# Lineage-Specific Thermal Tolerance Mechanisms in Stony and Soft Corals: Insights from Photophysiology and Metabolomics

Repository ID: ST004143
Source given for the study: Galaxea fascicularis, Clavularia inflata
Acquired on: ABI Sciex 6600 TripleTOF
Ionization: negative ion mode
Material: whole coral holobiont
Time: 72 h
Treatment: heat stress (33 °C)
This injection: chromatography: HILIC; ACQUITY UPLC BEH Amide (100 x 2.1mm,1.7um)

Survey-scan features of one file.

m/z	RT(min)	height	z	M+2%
347.259	1.72	5.5e6	1	-
383.281	1.72	1.9e6	-	-
621.397	1.72	1.5e6	-	-
170.011	1.72	1.2e6	-	-
570.402	1.72	1.0e6	-	-
324.921	1.72	6.3e5	-	-
583.362	1.73	9.6e5	-	-
387.252	1.73	6.7e5	-	-
568.280	1.74	3.6e6	-	-
662.412	1.74	1.5e6	-	-
902.605	1.74	1.0e6	-	-
181.087	1.74	8.1e5	-	-
870.590	1.74	6.4e5	1	-
847.582	1.74	6.0e5	-	-
157.015	1.74	5.3e5	-	-
648.397	1.75	1.0e7	1	-
580.363	1.75	8.8e6	1	26
739.516	1.75	1.2e6	-	-
86.001	1.75	1.1e6	-	-
587.392	1.75	1.1e6	-	-
262.047	1.75	7.8e5	-	-
148.041	1.75	7.1e5	-	-
277.060	1.75	6.6e5	-	-
679.448	1.75	6.0e5	-	-
536.308	1.75	5.9e5	-	-
404.266	1.75	5.7e5	-	-
226.072	1.75	5.6e5	-	-
75.009	1.76	8.2e6	-	-
898.623	1.76	1.2e6	1	-
542.371	1.76	8.4e5	-	-
285.271	1.76	8.0e5	-	-
869.610	1.76	7.5e5	-	-
173.058	1.76	6.7e5	-	-
327.233	1.77	2.1e6	-	-
862.586	1.77	1.2e6	-	-
888.601	1.77	9.3e5	-	-
593.367	1.77	8.4e5	-	-
111.009	1.77	8.1e5	-	-
327.218	1.78	2.5e6	-	-
842.595	1.78	2.1e6	-	-
636.442	1.78	1.4e6	-	-
785.579	1.78	1.3e6	-	-
771.574	1.78	1.1e6	-	-
121.052	1.78	6.4e5	-	-
345.094	1.78	5.7e5	-	-
822.572	1.78	5.6e5	-	-
530.370	1.80	5.5e6	1	-
563.323	1.80	1.2e6	-	-
896.530	1.80	8.6e5	-	-
606.328	1.80	8.3e5	-	-
163.026	1.80	7.7e5	-	-
165.020	1.80	6.0e5	-	-
825.575	1.81	1.3e6	-	-
101.061	1.81	1.2e6	-	-
328.237	1.81	7.3e5	-	-
596.396	1.81	6.8e5	-	-
72.009	1.81	5.9e5	-	-
303.160	1.82	2.0e6	-	-
302.221	1.82	1.4e6	-	-
533.410	1.82	1.3e6	-	-
576.412	1.82	9.2e5	-	-
437.304	1.83	7.8e6	1	-
741.529	1.83	1.1e6	-	-
593.428	1.83	8.1e5	-	-
132.020	1.83	6.3e5	-	-
248.080	1.83	6.2e5	-	-
122.025	1.83	6.1e5	-	-
311.296	1.83	5.3e5	-	-
325.202	1.84	3.0e6	-	-
843.596	1.84	1.1e6	-	-
1070.560	1.84	1.0e6	1	-
351.254	1.84	7.6e5	-	-
516.355	1.84	7.3e5	-	-
301.218	1.85	7.1e6	-	-
537.307	1.85	1.7e6	-	-
838.525	1.85	1.2e6	-	-
580.315	1.85	1.1e6	-	-
724.530	1.85	8.4e5	-	-
304.131	1.85	8.2e5	-	-
758.570	1.85	7.9e5	-	-
597.328	1.85	7.9e5	-	-
797.546	1.85	6.5e5	-	-
820.559	1.85	6.1e5	-	-
831.590	1.85	5.9e5	-	-
799.562	1.86	5.1e6	1	-
323.187	1.86	3.6e6	1	-
165.990	1.86	2.2e6	-	-
548.381	1.86	1.8e6	-	-
802.581	1.86	1.6e6	-	-
828.599	1.86	1.2e6	-	-
558.329	1.86	1.1e6	-	-
756.555	1.86	1.0e6	-	-
287.202	1.86	8.8e5	-	-
375.218	1.86	8.5e5	-	-
209.058	1.86	7.0e5	-	-
743.544	1.87	3.0e6	-	-
565.396	1.87	1.9e6	-	-
193.087	1.87	1.6e6	-	-
527.300	1.87	1.5e6	-	-
556.311	1.87	1.1e6	-	-
